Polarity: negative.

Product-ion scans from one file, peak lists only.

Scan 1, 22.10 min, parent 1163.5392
mz	height (%)
191.0559	25
765.4803	12
783.4880	15
927.5317	8
945.5368	13
1059.5708	52
1060.5790	19
1077.5878	100
1078.5936	35
1119.5878	15

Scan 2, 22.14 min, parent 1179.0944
mz	height (%)
191.0559	31
783.4877	30
945.5375	38
1059.5710	54
1077.5883	97
1078.5936	55
1089.5782	61
1090.5864	34
1107.6022	100
1108.6060	54

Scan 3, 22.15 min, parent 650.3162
mz	height (%)
149.0459	23
161.0459	25
191.0559	27
538.2883	100
538.7883	49
539.2899	13
604.3078	50
604.8132	39
605.3129	14
621.4390	13

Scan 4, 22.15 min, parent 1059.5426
mz	height (%)
191.0564	14
523.3777	8
569.3854	12
613.3730	7
731.4375	10
765.4807	7
793.4377	38
794.4406	13
955.4934	100
956.4874	39

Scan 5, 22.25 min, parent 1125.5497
mz	height (%)
191.0561	13
783.4888	5
784.4904	9
916.5310	6
946.5510	10
947.5541	6
1077.5890	30
1078.5951	100
1079.5880	78
1080.5961	19

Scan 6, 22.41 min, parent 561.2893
mz	height (%)
119.0350	13
125.0244	16
131.0351	100
143.0352	9
149.0459	86
161.0458	31
191.0559	59
293.0880	11
459.3849	8
538.2884	8

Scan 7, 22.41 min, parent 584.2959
mz	height (%)
125.0245	21
131.0351	100
149.0459	98
161.0458	36
191.0559	67
233.0673	8
293.0869	18
459.3849	9
538.2875	36
538.7885	16

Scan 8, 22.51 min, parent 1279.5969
mz	height (%)
161.0457	29
179.0566	19
221.0670	19
783.4887	18
945.5380	26
1089.5781	100
1090.5862	39
1107.6018	95
1108.6056	31
1149.6056	18

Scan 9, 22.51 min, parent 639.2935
mz	height (%)
143.0352	37
159.0301	21
161.0457	100
179.0566	29
203.0560	32
221.0667	22
245.0660	22
553.2925	53
553.7979	36
621.4396	32

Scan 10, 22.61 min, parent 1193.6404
mz	height (%)
179.0563	15
221.0663	13
783.4888	14
945.5378	21
1089.5784	59
1090.5867	20
1107.6023	100
1108.6061	33
1149.6061	23
1150.6055	7

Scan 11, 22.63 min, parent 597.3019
mz	height (%)
125.0243	41
131.0350	18
143.0352	44
159.0302	22
161.0458	100
179.0556	63
221.0670	66
323.0968	19
553.2933	54
553.7993	29

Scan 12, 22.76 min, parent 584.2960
mz	height (%)
125.0245	26
131.0350	82
143.0354	17
149.0453	100
159.0302	20
161.0458	86
191.0561	62
293.0883	23
459.3851	14
538.2886	13
